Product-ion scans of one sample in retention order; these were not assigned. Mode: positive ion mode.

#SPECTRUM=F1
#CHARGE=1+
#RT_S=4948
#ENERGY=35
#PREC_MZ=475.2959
mz	Height
363.2258	0.32
419.2286	1.00
457.4433	0.05
END

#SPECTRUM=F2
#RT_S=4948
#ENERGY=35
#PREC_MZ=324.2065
mz	Height
212.0628	0.04
268.1813	1.00
END

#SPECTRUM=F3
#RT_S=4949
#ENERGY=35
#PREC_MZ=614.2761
mz	Height
485.3606	0.14
529.7999	0.16
539.4682	0.14
556.7723	0.21
560.5778	0.15
568.3354	0.26
572.3459	0.30
594.3813	0.19
595.5468	1.00
596.6094	0.54
END

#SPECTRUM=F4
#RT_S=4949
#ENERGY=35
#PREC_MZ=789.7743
mz	Height
602.0405	0.24
676.5810	0.36
677.5432	0.30
729.0400	0.28
733.8022	1.00
744.4494	0.28
762.9732	0.30
771.4556	0.78
776.4538	0.27
786.6638	0.55
END

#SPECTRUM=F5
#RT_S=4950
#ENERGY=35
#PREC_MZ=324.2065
mz	Height
212.0772	0.03
268.1653	1.00
END

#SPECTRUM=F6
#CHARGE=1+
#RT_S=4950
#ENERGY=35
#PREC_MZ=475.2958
mz	Height
363.2463	0.38
419.1604	1.00
456.9114	0.03
END

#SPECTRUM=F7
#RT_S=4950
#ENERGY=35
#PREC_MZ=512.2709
mz	Height
350.8390	0.11
379.7481	0.20
437.7584	0.18
439.9305	0.15
470.4494	0.12
476.2193	0.14
481.3620	0.22
482.3743	0.25
494.1589	1.00
495.0756	0.18
END

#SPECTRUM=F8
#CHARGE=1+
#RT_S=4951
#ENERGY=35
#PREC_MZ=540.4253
mz	Height
283.3257	0.13
284.2441	0.04
300.3480	0.03
340.3597	1.00
422.2430	0.02
522.7930	0.02
523.5613	0.04
END

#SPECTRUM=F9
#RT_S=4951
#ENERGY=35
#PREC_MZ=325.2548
mz	Height
150.9581	0.03
171.1039	0.04
185.1340	0.03
213.1809	0.03
267.1739	0.05
268.1489	0.29
269.1330	1.00
282.9863	0.03
289.2906	0.03
307.2365	0.38
END

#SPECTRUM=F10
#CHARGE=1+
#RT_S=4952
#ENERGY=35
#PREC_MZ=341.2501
mz	Height
109.0281	0.02
247.1311	0.05
307.2580	0.08
315.3531	0.04
324.3194	0.26
325.2619	1.00
END

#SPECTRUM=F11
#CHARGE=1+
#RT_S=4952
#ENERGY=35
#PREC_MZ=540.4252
mz	Height
283.2804	0.08
284.3335	0.06
300.3402	0.03
340.3680	1.00
366.4182	0.03
523.2669	0.05
532.3934	0.03
END

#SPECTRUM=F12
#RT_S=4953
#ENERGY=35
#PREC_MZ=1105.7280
mz	Height
617.4977	0.37
701.4798	0.19
720.9188	0.28
834.3214	0.20
862.1714	0.27
971.6874	0.64
1004.3236	0.41
1082.8700	1.00
1083.6033	0.21
1086.7827	0.68
END

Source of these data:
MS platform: LTQ-FT (Thermo Fisher Scientific)
Sample: blank injection
Dataset: LC-MS analysis of parsley
